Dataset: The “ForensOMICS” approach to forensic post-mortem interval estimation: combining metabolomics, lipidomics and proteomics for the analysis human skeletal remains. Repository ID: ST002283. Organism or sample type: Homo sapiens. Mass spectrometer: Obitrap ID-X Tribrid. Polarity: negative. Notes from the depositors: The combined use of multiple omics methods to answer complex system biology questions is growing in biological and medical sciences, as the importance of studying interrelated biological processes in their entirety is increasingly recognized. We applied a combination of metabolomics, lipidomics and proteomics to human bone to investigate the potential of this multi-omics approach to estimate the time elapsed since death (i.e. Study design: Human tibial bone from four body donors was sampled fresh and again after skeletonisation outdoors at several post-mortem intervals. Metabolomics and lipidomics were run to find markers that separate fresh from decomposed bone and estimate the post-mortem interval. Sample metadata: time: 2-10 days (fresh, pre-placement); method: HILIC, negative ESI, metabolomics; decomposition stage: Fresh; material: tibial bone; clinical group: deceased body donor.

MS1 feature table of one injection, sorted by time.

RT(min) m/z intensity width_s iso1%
7.51 968.739 4.0e4 13 -
7.51 377.242 3.7e4 15 -
7.51 762.454 3.4e4 13 -
7.51 871.662 3.3e4 11 -
7.52 917.706 4.2e4 8 66
7.52 721.410 3.5e4 30 -
7.52 799.606 3.5e4 10 60
7.53 772.374 1.0e5 14 -
7.53 644.379 6.2e4 50 -
7.55 483.326 1.1e5 32 -
7.55 755.564 6.6e4 5 45
7.55 929.705 4.6e4 8 -
7.55 937.583 4.3e4 6 -
7.55 895.612 8.3e4 5 47
7.55 439.282 7.5e4 29 -
7.55 755.351 4.9e4 11 -
7.55 777.546 4.8e4 6 -
7.55 1033.788 4.5e4 11 -
7.55 892.613 3.5e4 5 -
7.55 963.598 3.1e4 4 -
7.56 869.596 1.4e5 6 47
7.56 753.546 9.7e4 11 49
7.56 776.957 6.7e4 6 79
7.56 795.632 5.3e4 9 45
7.56 943.722 4.7e4 13 -
7.56 722.405 4.2e4 15 -
7.56 933.656 3.0e4 26 -
7.57 775.530 7.1e4 5 44
7.57 835.589 6.9e4 6 59
7.57 809.607 4.0e4 9 -
7.57 950.696 3.0e4 8 -
7.57 784.508 2.9e4 5 -
7.58 570.508 6.9e4 5 -
7.60 1089.239 1.4e5 5 98
7.60 1116.257 1.2e5 5 96
7.60 819.595 4.5e4 5 51
7.60 841.569 4.1e4 14 -
7.60 1167.254 4.0e4 3 99
7.60 491.315 3.6e4 7 -
7.60 793.540 3.5e4 6 -
7.61 803.562 1.2e5 6 -
7.61 921.627 8.8e4 6 54
7.61 871.549 6.0e4 4 -
7.61 797.398 3.8e4 13 -
7.61 673.391 3.4e4 14 -
7.61 751.407 3.4e4 29 -
7.61 886.459 3.1e4 11 -
7.61 976.712 3.1e4 10 -
7.61 1015.739 3.1e4 14 -
7.62 801.546 7.5e4 5 54
7.62 861.604 3.5e4 10 85
7.63 809.572 4.9e4 8 -
7.63 944.684 4.0e4 9 -
7.63 1027.701 3.0e4 6 -
7.63 774.375 3.0e4 12 -
7.63 681.502 3.0e4 8 -
7.63 869.534 2.9e4 4 -
7.64 807.559 7.3e4 6 66
7.64 709.361 4.1e4 4 -
7.64 631.344 3.6e4 29 -
7.64 912.603 3.4e4 5 -
7.65 821.647 7.2e4 14 -
7.65 897.564 6.8e4 9 -
7.65 730.327 5.2e4 16 67
7.65 757.559 4.8e4 7 41
7.65 1041.775 4.7e4 15 -
7.65 915.651 4.6e4 11 69
7.65 755.542 4.0e4 4 -
7.65 959.673 4.0e4 9 -
7.65 878.552 3.8e4 13 -
7.65 819.555 3.7e4 4 -
7.65 997.718 3.7e4 7 -
7.65 995.768 3.1e4 11 -
7.65 891.548 3.0e4 4 -
7.66 966.560 6.3e4 5 -
7.66 615.521 5.1e4 4 -
7.66 808.634 4.9e4 4 -
7.66 766.536 4.5e4 5 -
7.66 820.559 4.3e4 6 -
7.66 653.479 3.5e4 5 -
7.66 876.621 3.3e4 7 -
7.67 855.594 1.0e5 4 -
7.67 955.719 9.8e4 7 58
7.67 739.529 5.5e4 5 67
7.67 642.540 5.3e4 5 -
7.67 590.489 3.6e4 2 -
7.67 570.465 3.4e4 4 -
7.67 923.579 3.1e4 4 91
7.68 833.574 1.1e5 5 68
7.68 834.615 6.0e4 5 -
7.68 611.381 3.0e4 31 -
7.69 580.493 1.2e5 5 43
7.69 859.663 4.6e4 9 -
7.69 838.609 4.3e4 6 -
7.69 978.713 4.3e4 4 -
7.69 885.669 3.5e4 12 -
7.70 969.698 1.3e5 22 -
7.70 833.649 1.2e5 7 58
7.70 650.865 9.0e4 13 -
7.70 689.391 8.8e4 43 -
7.70 959.716 4.7e4 25 85
7.70 653.504 4.4e4 4 -
7.70 700.444 3.5e4 29 -
7.70 708.611 3.0e4 6 -
7.71 616.428 1.4e5 7 35
7.71 520.908 1.2e5 46 -
7.71 813.622 4.7e4 14 -
7.71 583.347 4.2e4 4 138
7.72 634.471 1.5e5 6 -
7.72 712.465 1.5e5 6 40
7.72 941.667 5.9e4 6 79
7.72 708.452 4.7e4 6 -
7.72 642.465 4.2e4 5 -
7.72 790.403 4.0e4 7 -
7.72 641.470 3.8e4 5 -
7.72 724.439 3.4e4 7 -
7.72 658.366 3.3e4 38 -
7.73 830.685 1.4e5 6 67
7.73 578.552 1.3e5 6 -
7.73 718.482 1.2e5 5 53
7.73 586.503 1.1e5 6 -
7.73 635.476 1.0e5 4 -
7.73 690.532 7.6e4 7 -
7.73 579.545 5.9e4 6 -
7.73 977.708 5.8e4 5 -
7.73 608.503 5.7e4 4 -
7.73 901.634 4.7e4 6 -
7.73 1068.796 3.6e4 29 -
7.73 583.327 3.5e4 4 -
7.73 1044.699 3.3e4 12 -
7.74 772.591 1.2e5 5 -
7.74 700.492 1.1e5 6 -
7.74 919.705 8.1e4 14 -
7.74 734.523 4.3e4 6 -
7.74 869.667 4.0e4 6 -
7.74 786.595 3.5e4 8 -
7.74 620.462 3.1e4 6 -
7.75 640.466 8.5e4 6 -
7.75 577.486 3.6e4 7 -
7.75 897.686 3.3e4 3 -
7.76 832.449 4.1e4 18 -
7.76 612.518 3.9e4 5 -
7.76 620.535 3.2e4 6 -
7.77 767.579 5.3e4 6 -
7.77 935.716 4.4e4 8 -
7.77 785.589 4.3e4 11 -
7.77 981.571 4.1e4 4 -
7.77 889.672 3.6e4 5 -
7.77 1026.787 3.2e4 11 -
7.77 793.615 3.0e4 6 -
7.78 913.585 1.0e5 5 35
7.78 679.494 4.9e4 10 -
7.78 1047.726 3.6e4 6 -
7.78 769.580 3.5e4 7 -
7.78 464.876 3.1e4 19 -
7.78 572.343 3.0e4 11 -
7.79 895.684 9.3e4 19 56
7.79 835.586 6.4e4 4 -
7.79 606.321 5.2e4 5 -
7.79 1052.802 3.7e4 17 -
7.80 923.580 6.6e4 6 55
7.80 742.536 4.8e4 13 -
7.80 850.606 3.2e4 9 -
7.81 823.586 5.8e4 9 -
7.81 466.300 3.3e4 11 -
7.81 991.567 2.9e4 3 61
7.82 861.606 9.6e4 6 61
7.82 972.660 3.2e4 7 89
7.82 701.509 3.0e4 15 -
7.82 927.666 3.0e4 12 -
7.83 762.561 1.1e5 5 -
7.83 723.575 9.5e4 6 46
7.83 721.560 8.5e4 6 71
7.83 792.570 4.0e4 6 -
7.83 760.578 3.7e4 13 -
7.83 440.284 3.4e4 7 -
7.83 747.426 3.3e4 8 -
7.83 731.329 3.2e4 5 -
7.83 774.375 3.1e4 8 -
7.84 772.374 8.6e4 10 -
7.84 967.682 8.1e4 7 82
7.84 844.413 5.8e4 8 -
7.84 920.704 5.7e4 19 -
7.84 920.598 3.9e4 7 -
7.84 798.424 3.8e4 42 53
7.84 488.322 3.4e4 9 -
7.84 1077.689 3.2e4 11 -
7.85 483.326 8.6e4 9 36
7.85 911.678 7.9e4 23 57
7.85 708.612 6.3e4 5 40
7.85 831.560 6.1e4 5 -
7.85 877.550 5.8e4 6 69
7.85 687.430 4.9e4 27 -
7.85 647.534 4.6e4 5 -
7.85 811.592 4.6e4 8 -
7.85 1051.797 4.5e4 28 -
7.85 1043.698 3.6e4 16 103
7.85 1119.878 3.4e4 3 -
7.85 809.647 3.1e4 5 -
7.85 421.279 3.1e4 6 -
7.85 910.667 3.0e4 10 -
7.85 993.685 3.0e4 13 -
7.85 1037.719 2.9e4 16 -
7.86 709.560 1.3e5 5 53
7.86 588.895 7.8e4 46 -
7.86 374.905 7.1e4 30 -
7.86 829.641 6.7e4 6 54
7.86 605.334 4.7e4 8 -
7.86 812.594 4.0e4 5 -
7.86 1100.687 3.8e4 18 -
7.86 912.603 3.7e4 11 71
7.86 1104.709 3.3e4 8 -
7.86 411.268 3.2e4 6 -
7.86 783.576 3.0e4 7 -
7.86 886.459 2.9e4 6 65
7.87 889.637 1.3e5 5 64
7.87 369.239 1.1e5 10 -
7.87 795.593 7.4e4 11 64
7.87 1067.792 4.8e4 24 -
7.87 840.564 4.4e4 22 -
7.87 597.426 3.6e4 4 -
7.87 916.694 3.0e4 16 -
7.88 607.455 1.3e5 4 38
7.88 747.574 6.9e4 6 -
7.88 849.605 4.5e4 10 -
7.89 749.590 1.4e5 5 47
7.89 651.473 1.4e5 5 54
7.89 545.455 1.3e5 5 41
7.89 857.598 8.4e4 8 32
7.89 705.510 4.7e4 4 -
7.89 678.492 4.6e4 5 -
7.89 625.449 3.0e4 23 -
7.90 835.662 6.5e4 6 54
7.90 818.587 4.6e4 6 62
7.90 661.502 4.1e4 6 -
7.90 906.630 3.3e4 11 -
7.91 954.687 1.1e5 14 -
7.91 781.579 9.0e4 6 44
7.91 803.562 8.0e4 5 48
7.91 1099.683 5.5e4 17 -
7.91 788.576 5.0e4 5 -
7.93 833.648 9.0e4 5 -
7.93 356.279 7.9e4 6 31
7.93 875.620 6.1e4 10 -
7.94 604.456 1.2e5 5 38
7.94 623.450 3.2e4 9 -
7.94 531.440 3.0e4 6 -
7.94 1021.666 2.9e4 8 -
7.95 1047.683 5.7e4 12 80
7.95 909.627 5.7e4 4 48
7.95 1115.670 3.4e4 16 -
7.96 1125.700 9.9e4 15 69
7.96 1124.726 5.6e4 5 -
7.96 832.563 4.9e4 18 -
7.97 938.696 1.2e5 32 -
7.97 819.623 5.2e4 5 59
7.97 822.651 4.6e4 13 -
7.98 695.544 3.7e4 5 -
7.98 653.534 3.4e4 4 -
7.99 815.626 1.1e5 7 57
7.99 442.892 8.1e4 47 -
7.99 858.577 4.9e4 10 69
7.99 667.550 3.1e4 6 -
7.99 637.321 3.0e4 27 -
8.00 847.662 1.3e5 6 61
8.00 1032.701 1.1e5 13 -
8.00 471.382 4.6e4 5 -
8.00 377.242 3.2e4 12 -
8.02 586.495 8.0e4 5 38
8.02 1176.757 5.7e4 6 -
8.02 709.560 5.3e4 5 53
8.02 446.261 3.2e4 32 -
8.02 769.544 3.2e4 5 -
8.02 710.500 2.9e4 5 -
8.03 623.534 9.9e4 6 42
8.03 517.297 4.7e4 23 -
8.03 607.455 4.3e4 6 -
8.03 855.655 3.8e4 4 -
8.03 359.260 3.7e4 26 -
8.04 394.261 1.0e5 47 -
8.04 879.612 3.9e4 12 -
8.04 1177.760 3.6e4 5 -
8.04 924.716 3.1e4 8 -
8.04 760.523 3.0e4 18 -
8.05 781.578 7.7e4 5 -
8.05 721.560 6.6e4 6 63
8.05 803.562 5.6e4 6 49
8.05 695.501 5.4e4 5 71
8.05 1103.703 4.2e4 13 -
8.05 538.517 3.9e4 5 -
8.05 845.414 3.3e4 18 -
8.05 751.545 3.1e4 3 -
8.06 723.575 1.5e5 6 55
8.06 801.621 9.6e4 8 59
8.06 571.495 7.1e4 5 42
8.06 679.548 6.7e4 6 51
8.06 598.513 4.8e4 3 -
8.06 1150.742 4.4e4 8 80
8.06 816.609 4.4e4 6 72
8.06 851.621 3.4e4 9 -
8.07 591.460 6.3e4 5 36
8.07 915.650 4.1e4 20 -
8.07 608.454 3.6e4 7 -
8.07 769.581 3.5e4 5 42
8.08 1005.718 1.5e5 60 -
8.08 795.559 8.7e4 5 52
8.08 809.574 8.6e4 5 62
8.08 919.597 5.8e4 14 79
8.08 581.432 5.6e4 4 50
8.08 750.541 5.6e4 4 -
8.08 705.438 3.1e4 3 56
8.09 920.696 7.0e4 13 -
8.09 807.593 6.5e4 3 67
8.09 829.578 6.3e4 5 65
8.09 675.388 6.1e4 22 -
8.09 1014.727 6.1e4 26 -
8.09 844.412 4.9e4 14 -
8.09 943.722 4.7e4 11 -
8.09 908.646 3.9e4 19 -
8.09 631.344 3.8e4 24 -
8.09 628.549 3.8e4 6 -
8.09 993.689 3.7e4 14 -
8.09 370.242 3.6e4 14 -
8.09 646.853 3.6e4 15 -
8.09 755.350 3.6e4 19 -
8.09 880.614 3.2e4 19 -
8.09 559.305 3.1e4 19 -
8.10 813.621 6.1e4 8 65
8.10 797.397 4.9e4 15 -
8.10 700.527 3.7e4 3 -
8.11 1041.717 1.4e5 13 -
8.11 772.374 7.5e4 17 -
8.11 878.553 5.3e4 17 -
8.11 818.582 5.0e4 6 57
8.11 491.400 4.8e4 5 -
8.11 1016.703 4.6e4 16 -
8.11 835.662 4.4e4 5 63
8.11 1025.690 3.2e4 8 -
8.11 910.665 2.9e4 16 -
8.12 940.711 1.0e5 12 -
8.12 1045.713 8.4e4 26 73
8.12 934.662 4.5e4 20 -
8.12 722.405 3.0e4 25 -
8.13 1163.257 8.9e4 4 106
8.13 706.597 4.0e4 6 -
8.14 1165.256 1.3e5 4 73
8.14 1190.275 7.1e4 4 93
8.14 1020.702 5.0e4 14 -
8.14 879.551 3.7e4 11 -
8.14 951.665 3.3e4 20 -
8.14 1109.703 3.2e4 17 -
8.14 700.410 3.1e4 22 -
8.15 582.878 1.1e5 48 -
8.15 877.551 7.0e4 15 -
8.15 368.888 6.5e4 45 -
8.15 436.875 6.3e4 30 -
8.15 712.836 4.0e4 41 -
8.15 762.455 3.7e4 32 -
8.15 719.566 3.6e4 10 -
8.15 1055.695 2.9e4 5 -
8.16 635.534 7.2e4 4 42
8.16 915.690 5.7e4 5 -
8.16 969.743 4.3e4 9 -
8.16 1087.707 4.3e4 16 -
8.16 975.672 4.2e4 17 92
8.16 676.391 3.9e4 22 -
8.16 905.631 3.3e4 5 -
8.16 1194.274 3.3e4 3 -
8.16 690.531 3.1e4 4 -
8.17 985.694 1.4e5 13 67
8.17 664.511 1.3e5 5 49
8.17 919.686 9.6e4 15 -
8.17 959.676 9.5e4 18 78
8.17 483.326 8.8e4 22 44
8.17 811.589 8.7e4 7 54
8.17 843.593 7.5e4 4 -
8.17 463.326 5.1e4 51 -
8.17 977.732 5.1e4 17 72
8.17 718.853 4.6e4 24 -
8.17 730.539 3.4e4 6 -
8.17 854.598 3.4e4 10 -
8.17 464.876 3.2e4 22 -
8.17 1071.729 3.2e4 11 -
8.18 508.874 8.8e4 31 -
8.18 644.848 5.8e4 13 -
8.18 1032.741 3.9e4 5 -
8.18 849.603 3.0e4 6 -
8.19 610.539 7.4e4 11 -
8.19 439.281 6.1e4 20 -
8.19 504.862 5.2e4 31 -
8.19 791.628 5.0e4 5 -
8.19 827.578 4.2e4 9 83
8.19 626.534 3.8e4 4 -
8.19 600.510 3.0e4 6 -
8.20 1042.721 9.0e4 16 39
8.20 368.245 8.6e4 59 -
8.20 576.861 7.4e4 30 -
8.20 574.495 7.3e4 4 -
8.20 720.408 5.8e4 23 -
8.20 1001.687 5.8e4 17 67
